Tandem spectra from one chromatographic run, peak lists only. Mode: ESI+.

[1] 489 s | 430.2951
79.0545=5
81.0337=12
81.0701=9
91.0543=6
93.0700=12
94.0653=7
95.0492=16
95.0856=8
96.0809=88
105.0699=6
107.0857=10
108.0810=5
109.0649=15
109.1013=7
112.0758=82
119.0855=9
121.0649=8
121.1013=10
124.0759=8
126.0914=7
133.1012=6
135.0812=5
145.1012=9
147.1171=6
159.1168=4
394.2754=5
412.2863=7
430.2954=100

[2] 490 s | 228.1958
81.0701=46
83.0857=34
85.0650=5
91.0542=5
93.0700=11
95.0856=100
97.0650=9
97.1014=27
105.0700=6
107.0858=7
109.1013=64
111.0808=8
119.0855=18
123.0806=5
123.1167=10
133.1014=21
135.1170=5
137.0961=9
147.1169=11
149.1329=6
151.1478=11
163.9404=15
175.1484=72
181.9511=9
186.9562=5
193.1589=27
211.1689=10
228.1965=16

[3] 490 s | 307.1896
95.0856=12
97.0649=25
109.0650=7
109.1015=2
113.0962=60
119.0855=5
121.1014=3
133.1012=3
135.1167=2
137.0597=4
137.0962=3
145.1013=3
151.0757=2
155.1068=100
159.1167=3
173.1327=3
175.1121=3
187.1114=3
201.1638=2
205.1231=3
243.1377=3
243.1744=2
247.1697=2
261.1855=5
271.1695=5
289.1443=4
289.1795=8
307.1895=13

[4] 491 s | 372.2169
81.0699=1
83.0855=1
177.1637=2
199.1489=1
212.1054=1
218.0812=1
240.1042=1
242.1182=1
252.1028=2
254.1182=1
266.1162=1
268.1341=1
270.1122=2
290.1898=1
308.2008=3
318.1867=1
326.2114=4
331.1508=1
331.1870=1
336.1959=11
344.2222=2
354.2073=21
372.2179=100

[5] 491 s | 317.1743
107.0855=11
109.0651=9
119.0857=15
121.1013=12
133.1014=10
145.1012=11
157.1013=11
161.0962=12
171.1171=12
173.0960=9
173.1323=8
183.1171=11
187.1123=9
197.1333=9
211.1123=9
211.1486=15
215.1070=13
225.1282=9
225.1639=13
229.1219=10
239.1433=11
253.1588=23
257.1538=15
271.1692=48
281.1537=16
299.1635=51
299.1992=10
317.1742=100

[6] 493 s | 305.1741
95.0853=11
107.0857=20
109.0650=12
109.1013=7
119.0857=16
121.1014=20
145.1014=15
147.0806=13
157.1012=12
159.1171=13
161.1329=11
171.1167=16
173.1328=14
185.1330=11
187.1117=13
199.1480=15
201.1274=14
203.1073=22
227.1434=19
231.1370=10
241.1584=21
245.1174=14
245.1533=30
259.1692=40
269.1531=18
287.1640=54
287.2000=13
305.1741=100

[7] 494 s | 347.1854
95.0857=4
107.0856=9
119.0856=8
121.1012=10
133.1010=4
135.0803=4
145.1016=4
149.0964=4
157.1010=6
159.1172=4
171.1166=8
185.1327=4
187.1126=4
189.1273=4
199.1479=4
213.1274=5
241.1592=8
255.1730=4
265.1593=4
269.1539=4
283.1693=24
287.1639=10
301.1459=4
301.1795=26
311.1644=14
329.1748=31
329.2103=4
347.1844=100

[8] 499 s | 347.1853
81.0700=9
95.0490=6
95.0857=5
105.0702=10
109.1015=10
119.0855=9
121.1015=8
145.1013=5
157.1013=9
159.1167=9
165.0553=25
165.1275=12
173.0959=10
173.1324=5
183.0656=12
217.1223=5
231.1390=5
241.1580=8
255.1743=14
259.1702=6
283.1690=24
287.1642=5
301.1798=20
311.1667=16
329.1382=5
329.1747=44
329.2095=6
347.1842=100

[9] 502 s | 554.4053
81.0703=1
84.0810=1
95.0856=5
102.0550=2
107.0858=2
110.0964=2
133.1011=1
135.1170=1
138.0916=3
141.0906=1
147.1169=3
156.1020=11
196.1326=1
210.1860=2
220.1708=1
238.1804=6
266.2115=2
284.2216=3
294.2054=4
312.2162=10
426.3382=2
444.3483=7
462.3574=7
480.3707=5
500.3736=6
518.3835=18
536.3944=19
554.4058=100

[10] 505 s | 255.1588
83.0858=1
93.0699=1
95.0855=4
107.0855=2
109.1013=16
111.0807=3
119.0858=1
121.1014=1
123.0804=1
123.1167=2
125.0963=4
135.0805=3
135.1169=1
137.0963=6
139.0755=11
149.1327=11
151.1122=2
151.1483=11
153.0909=2
167.1433=8
175.1484=3
177.1272=1
191.1433=5
193.1587=4
195.1381=100
199.0965=2
237.1492=2
255.1590=9

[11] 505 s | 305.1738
105.0702=15
107.0856=17
109.0650=12
119.0859=7
121.1014=17
123.0804=7
133.1017=13
137.0961=7
145.1015=13
147.1161=12
159.1169=15
161.0965=13
171.1175=14
173.1327=15
187.1115=14
189.0909=13
199.1480=8
201.1274=8
203.1434=7
227.1437=17
241.1589=15
245.1539=20
259.1336=8
259.1693=37
269.1538=21
287.1285=17
287.1642=64
305.1733=100

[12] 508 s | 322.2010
83.0493=5
105.0702=3
119.0856=8
162.0552=3
162.0901=2
171.1172=2
173.0965=2
175.1118=1
187.1116=6
189.1275=3
190.0862=2
205.1231=1
227.1432=6
230.1185=3
241.1594=5
259.1692=2
269.1528=5
287.1639=100
305.1740=21
322.2027=15

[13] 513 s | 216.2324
83.0857=14
85.1014=1
97.1013=10
111.1169=3
198.2218=100
216.2325=9

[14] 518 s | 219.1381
107.0494=1
121.0647=4
121.1016=1
131.0859=3
135.0444=3
135.0806=3
145.1014=2
149.0600=5
149.0962=4
159.0811=3
159.1171=3
163.0755=19
164.0834=26
172.9526=2
173.0962=2
173.1331=3
177.0912=100
191.1067=9
191.1419=1
201.1265=1
219.1382=66

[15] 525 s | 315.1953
95.0857=1
107.0858=1
109.1012=1
119.0855=3
121.1017=2
131.0854=1
133.1016=1
143.0870=1
145.1011=1
147.1168=1
149.0600=1
157.1012=1
159.1167=3
171.1163=1
177.0906=1
185.1322=1
197.1313=1
209.1328=2
241.1236=1
251.1796=6
255.1375=1
269.1532=3
269.1885=2
279.1742=3
287.1992=1
297.1491=2
297.1845=23
315.1949=100

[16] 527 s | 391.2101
81.0700=1
93.0700=1
95.0858=2
105.0700=1
107.0858=1
118.0865=1
121.1018=1
133.1010=2
137.0960=1
145.1011=1
149.0237=90
157.1007=1
161.0975=1
167.0343=10
171.1172=2
173.0967=1
183.1169=1
305.1374=2
309.1848=1
327.1968=3
345.2075=2
355.1902=4
373.2006=4
373.2411=1
391.2101=100

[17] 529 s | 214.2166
81.0701=13
83.0857=8
85.0649=1
95.0856=18
97.1012=6
109.1013=9
111.1168=1
123.1169=3
137.1326=1
179.1795=1
184.2061=1
196.2061=5
197.1897=1
214.2167=100

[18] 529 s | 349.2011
95.0857=20
121.1013=16
149.0965=14
173.0966=20
183.1172=18
187.1118=17
191.1073=15
193.0865=26
203.1066=27
211.1480=31
219.1019=40
221.1180=21
225.1641=16
229.1233=21
247.0962=23
257.1537=59
261.1491=24
265.1069=14
267.1747=17
269.1886=21
271.1701=15
275.1638=33
276.1721=15
285.1844=43
303.1956=22
313.1789=36
331.1899=46
349.2014=100

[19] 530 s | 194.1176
107.0493=4
135.0442=49
149.0598=2
170.9736=1
194.1178=100

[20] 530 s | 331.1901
81.0701=7
95.0855=8
107.0856=12
119.0857=8
135.0806=7
145.1013=8
157.1016=7
163.1121=13
169.1011=8
171.1167=8
183.1170=9
185.1327=7
187.1121=9
197.1325=10
209.1326=7
211.1483=10
223.1489=9
229.1228=11
253.1597=9
257.1538=21
267.1749=11
269.1899=7
271.1307=10
271.1701=15
285.1845=25
295.1696=9
313.1795=46
331.1894=100

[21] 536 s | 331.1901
107.0857=12
109.1015=21
111.1169=20
119.0852=8
125.0963=4
135.0807=4
145.1012=4
157.1015=4
159.0804=21
171.0810=4
171.1179=5
173.0965=4
183.1178=4
185.0964=9
197.1324=4
199.1116=5
203.0710=14
211.1109=5
211.1493=4
225.1644=10
229.1226=5
267.1750=12
269.1900=12
271.1686=9
285.1841=16
295.1704=10
313.1792=37
331.1895=100

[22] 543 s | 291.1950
95.0491=4
95.0856=5
107.0855=7
119.0856=6
133.1013=9
147.1167=3
149.0958=4
159.1170=4
161.1324=5
171.1171=7
173.1326=4
175.1119=16
187.1482=3
189.1271=4
199.1119=5
203.1430=14
211.1479=7
213.1634=10
215.1439=6
217.1221=4
227.1803=5
229.1590=14
231.1397=6
231.1745=35
245.1896=4
255.1747=15
273.1847=100
291.1949=46

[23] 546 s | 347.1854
81.0703=6
119.0857=11
145.1017=6
157.1016=10
159.1168=25
171.1170=11
183.1168=27
185.0962=14
187.1123=15
189.1280=7
191.1074=6
197.1329=9
199.1119=10
211.1486=8
213.1289=12
213.1640=8
231.1021=12
237.1646=9
239.1801=18
241.1589=7
255.1745=48
257.1906=15
283.1690=36
301.1795=40
311.1633=6
329.1752=16
329.2114=6
347.1862=100

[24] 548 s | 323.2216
79.0545=20
81.0701=33
91.0543=39
93.0700=39
95.0856=22
99.0807=11
105.0700=38
107.0856=28
119.0857=38
121.1013=66
131.0857=31
133.1013=100
135.1169=45
145.1013=33
147.1170=74
149.0965=12
157.1014=19
159.1169=11
171.1169=32
185.1327=12
187.1485=11
189.1640=16
203.1797=23
213.1640=87
231.1747=94
249.1848=15
305.2112=16
323.2222=69

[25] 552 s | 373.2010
93.0700=6
97.0648=4
107.0857=5
109.0648=27
119.0857=5
123.0806=11
133.1013=9
145.1008=4
149.0961=4
157.1013=14
159.1170=4
169.1018=4
185.0962=4
185.1329=4
187.1127=4
211.1131=4
211.1478=5
235.1478=4
239.1423=4
263.1795=4
267.1744=13
281.1906=16
299.1985=11
309.1843=23
327.1947=43
355.1890=11
355.2289=4
373.2007=100

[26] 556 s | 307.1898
81.0702=4
95.0856=4
109.1013=4
119.0856=6
121.1012=6
123.1171=11
133.1012=7
135.0806=4
145.1015=4
147.1167=4
149.0596=6
149.0966=4
159.1168=6
167.0705=4
173.1327=5
175.1120=5
177.1277=5
179.0708=5
191.1071=5
219.1376=4
231.1384=10
243.1747=10
247.1691=4
249.1488=7
261.1853=8
271.1690=10
289.1798=24
307.1898=100

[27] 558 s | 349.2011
95.0855=16
107.0857=36
109.1013=15
119.0856=16
159.1165=15
161.0968=15
169.1019=16
171.1168=31
187.1138=48
193.0862=41
197.1324=29
203.1066=44
205.1224=15
211.1480=35
219.1021=37
221.1179=34
229.1224=29
257.1534=87
261.1470=25
267.1756=26
275.1638=26
276.1729=16
285.1852=71
303.1931=61
313.1812=51
331.1545=16
331.1907=97
349.2041=100

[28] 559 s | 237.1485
81.0701=2
83.0857=7
85.0286=10
95.0855=6
107.0859=2
109.0648=1
109.1013=3
111.0441=2
113.0234=100
121.1012=17
123.0441=2
123.1171=3
125.1325=13
131.0340=6
131.0859=2
137.0595=4
141.0547=4
145.1014=1
155.0704=4
159.1170=3
172.9777=1
173.1327=9
177.1278=3
191.1066=1
191.1431=3
201.1277=4
219.1380=15
237.1485=22

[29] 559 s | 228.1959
81.0700=73
83.0857=42
85.0652=4
90.9475=4
93.0701=6
95.0856=100
97.1014=42
107.0857=3
109.1012=61
111.0805=5
111.1170=9
119.0856=11
123.1169=12
128.9508=13
133.1014=11
137.0958=4
146.9619=9
147.1171=3
151.1479=11
153.9563=4
163.9405=30
175.1483=40
181.9507=25
186.9554=4
193.1594=21
210.2221=16
211.1692=5
228.1956=13

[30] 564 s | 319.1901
81.0702=10
93.0701=10
105.0699=10
107.0856=11
109.1012=10
119.0857=10
125.0600=19
127.0757=11
145.1014=11
149.1325=13
159.1171=10
179.0621=13
183.1169=9
195.1166=12
197.1332=21
203.0627=10
217.0785=14
223.1487=22
227.1803=11
233.1092=10
237.1641=16
255.1750=32
259.1254=14
273.1848=44
283.1689=27
301.1404=10
301.1794=36
319.1901=100

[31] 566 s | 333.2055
81.0702=15
105.0336=15
105.0700=10
107.0854=22
109.0649=18
109.1014=10
119.0856=15
121.1012=16
123.0810=9
133.1013=14
135.0806=11
145.1013=16
149.0964=100
157.1014=15
171.1172=14
173.1327=13
197.1323=14
213.1639=13
255.1748=21
269.1542=10
269.1898=23
287.2003=27
292.1598=11
297.1844=20
314.9829=10
315.1588=14
315.1958=36
333.2053=98

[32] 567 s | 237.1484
105.0700=11
107.0856=9
117.0699=4
119.0856=21
121.1012=16
131.0856=20
133.1013=20
135.1170=11
141.0548=5
144.0937=5
145.1009=4
149.0962=7
149.1328=5
159.1170=90
161.1327=100
163.1119=6
173.1326=9
177.0917=8
177.1275=20
181.1225=3
187.1118=18
190.0989=6
191.1432=26
193.1585=4
204.1148=7
205.1226=86
219.1382=84
237.1481=25

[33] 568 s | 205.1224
81.0701=3
91.0545=2
93.0701=3
95.0856=4
105.0699=7
107.0857=5
109.1013=3
113.9638=16
117.0699=6
119.0856=8
121.1011=7
131.0857=46
131.9744=9
132.0934=6
133.1015=5
135.1168=4
144.0937=7
145.1015=4
149.0961=8
149.1329=5
154.9905=2
159.1171=90
161.1329=6
163.0755=3
163.1121=2
177.1274=7
187.1119=11
205.1225=100

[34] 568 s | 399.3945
75.0430=1
81.0700=2
83.0858=5
85.1014=2
93.0702=2
95.0855=3
100.1121=59
101.0596=3
107.0855=2
109.1013=2
111.0438=3
117.1389=17
119.0857=2
121.1007=2
123.1167=2
129.0549=8
133.1011=2
145.1014=3
147.0656=8
151.0752=1
171.1175=2
285.3265=2
364.3576=8
381.2039=2
381.3141=3
381.3845=100
399.3952=47

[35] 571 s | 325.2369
79.0546=48
81.0702=75
85.0649=11
91.0542=21
93.0701=62
95.0856=49
99.0805=12
105.0700=10
107.0856=55
109.1012=37
119.0857=25
121.1013=64
123.0809=8
123.1170=20
131.0857=30
133.1013=36
135.1169=79
137.1328=11
145.1013=31
147.1169=32
149.1326=56
159.1171=26
173.1324=33
205.1959=24
215.1799=100
233.1905=92
307.2261=30
325.2395=15

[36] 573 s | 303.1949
81.0702=6
95.0491=6
95.0857=11
107.0856=10
119.0856=8
121.1015=6
123.0807=13
133.1014=13
135.0807=6
135.1171=6
151.0756=20
157.1017=6
159.1167=7
161.0963=8
171.1175=6
173.1330=5
175.1119=6
179.1070=12
185.1320=6
189.1273=9
201.1271=6
207.1379=15
229.1224=6
243.1380=6
257.1904=7
285.1483=7
285.1846=14
303.1950=100

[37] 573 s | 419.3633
81.0700=5
83.0859=3
91.0545=4
95.0857=8
105.0700=79
107.0857=3
109.1014=8
117.0699=30
120.0808=3
122.0967=4
131.0857=41
133.1017=3
143.0856=8
145.1013=16
157.1015=4
159.1175=4
171.1174=4
173.1327=4
183.1177=3
185.1329=3
187.1481=5
201.1631=3
355.2286=4
355.3002=12
384.3266=100
401.2361=8
401.3536=23
419.3615=8

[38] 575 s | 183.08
90.9478=5
95.0493=5
105.0336=100
108.9586=2
113.9638=47
118.9674=1
131.9744=29
141.9588=7
154.9903=3
159.9694=12
183.0807=21

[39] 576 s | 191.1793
79.0545=4
81.0701=2
83.0858=17
91.0543=9
93.0700=19
95.0492=2
95.0857=4
97.1014=2
105.0700=7
105.9630=3
107.0856=37
109.0649=2
109.1013=4
119.0857=21
120.0933=4
121.1013=30
123.1171=3
133.1013=7
135.0806=2
135.1169=100
137.0964=3
145.1017=3
148.1251=1
149.1328=11
167.9770=1
173.1325=2
191.1795=25

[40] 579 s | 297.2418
81.0702=34
83.0857=27
93.0701=26
95.0857=48
97.0648=6
97.1014=7
107.0858=47
109.1010=28
111.0804=12
119.0861=7
121.1011=36
123.1169=7
125.0964=7
131.0854=5
133.1013=12
135.1169=100
137.1326=13
141.0914=12
149.1329=16
153.1273=13
159.1179=5
191.1797=33
195.1167=5
209.1902=35
237.1645=6
261.2216=14
279.2314=45
297.2430=17

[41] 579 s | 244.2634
83.0858=11
97.1013=9
111.1168=3
190.1313=2
226.2533=100
244.2637=16

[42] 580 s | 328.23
103.8493=5
125.9888=6
128.0429=5
155.8325=6
280.8982=6
287.1628=8
293.2098=8
296.2005=22
311.3098=6
328.2276=100

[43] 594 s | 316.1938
81.0701=2
85.0649=3
93.0699=3
95.0858=2
99.0261=1
102.0914=5
105.0335=2
106.0369=2
107.0856=2
109.1014=1
113.0419=5
115.0575=1
123.1169=1
127.0576=7
135.1169=10
149.0599=8
150.0633=8
157.1048=6
169.1047=97
171.1203=2
181.1225=4
186.1313=28
187.1153=3
197.0994=2
215.1104=100
232.1368=53
270.1885=12
316.1939=3

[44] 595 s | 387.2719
95.0858=3
107.0854=5
109.0651=3
109.1015=4
145.1012=5
218.2203=3
274.8909=3
369.2045=4
387.2715=100

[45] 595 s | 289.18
81.0701=7
90.9767=7
95.0855=8
105.0702=7
107.0854=15
109.1012=19
119.0857=7
131.0856=6
145.1013=7
147.0806=16
147.1163=6
159.1167=9
161.1329=6
173.0960=7
185.1324=7
187.1119=18
189.1266=6
191.1066=29
191.1432=14
205.1228=9
213.1283=7
219.1381=15
229.1591=17
231.1384=17
243.1741=20
271.1383=7
271.1690=100
289.1784=78

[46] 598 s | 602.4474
85.1013=19
87.0444=7
89.0598=100
97.0651=2
107.0702=2
117.0912=7
127.1481=4
131.0707=1
132.0806=1
133.0861=57
140.0683=1
171.1745=2
177.1124=19
208.0891=10
215.2011=9
221.1380=2
259.2275=7
335.8789=1
359.2236=2
447.3454=4
459.2800=1
584.3120=2
585.4224=9
602.4423=2

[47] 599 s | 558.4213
85.1014=19
87.0444=6
89.0598=100
107.0704=3
117.0914=7
127.1483=3
131.0706=2
133.0861=56
161.1178=1
171.1746=4
177.1124=20
215.2015=9
221.1391=3
239.1484=2
259.2271=5
283.1751=1
327.2018=1
415.2537=5
447.3481=5
541.3949=12
558.4202=5

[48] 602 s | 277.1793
81.0701=2
85.1014=11
87.0443=2
89.0598=52
95.0855=2
107.0703=5
119.0856=2
121.1016=2
133.0859=9
133.1015=3
135.1178=1
147.0442=73
147.0804=2
147.1168=2
151.0969=15
161.0962=2
165.0548=100
171.1179=2
172.0967=2
173.1324=2
185.1314=2
189.0735=2
203.0894=3
203.1067=22
217.1230=2
221.1176=47
259.1696=11
277.1788=14

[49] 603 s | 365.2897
81.0702=5
85.1014=25
89.0598=100
93.0697=6
107.0703=7
107.0854=25
109.1016=7
133.0858=49
137.0968=6
149.0961=10
173.0963=5
189.0909=6
239.1498=9

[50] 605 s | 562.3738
86.0965=4
89.0598=2
104.1071=100
132.1020=22
178.1075=5
562.3746=78

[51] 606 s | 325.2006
111.0441=5
111.0804=1
115.0390=3
149.0961=1
153.0548=6
163.1124=1
181.0497=5
181.1228=2
191.1068=6
209.1175=100
219.1016=3
237.1124=98
251.1272=3
269.1384=24
293.1743=9

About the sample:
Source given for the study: environmental samples
Mass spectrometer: Q Exactive
Study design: Non-targeted LC-MS/MS of solid-phase extracted (PPL) dissolved organic matter from marine community metabolomes of the California Current Ecosystem. The runs are field samples along a cruise, with blanks and QC runs; no experimental contrast is designed.
Sample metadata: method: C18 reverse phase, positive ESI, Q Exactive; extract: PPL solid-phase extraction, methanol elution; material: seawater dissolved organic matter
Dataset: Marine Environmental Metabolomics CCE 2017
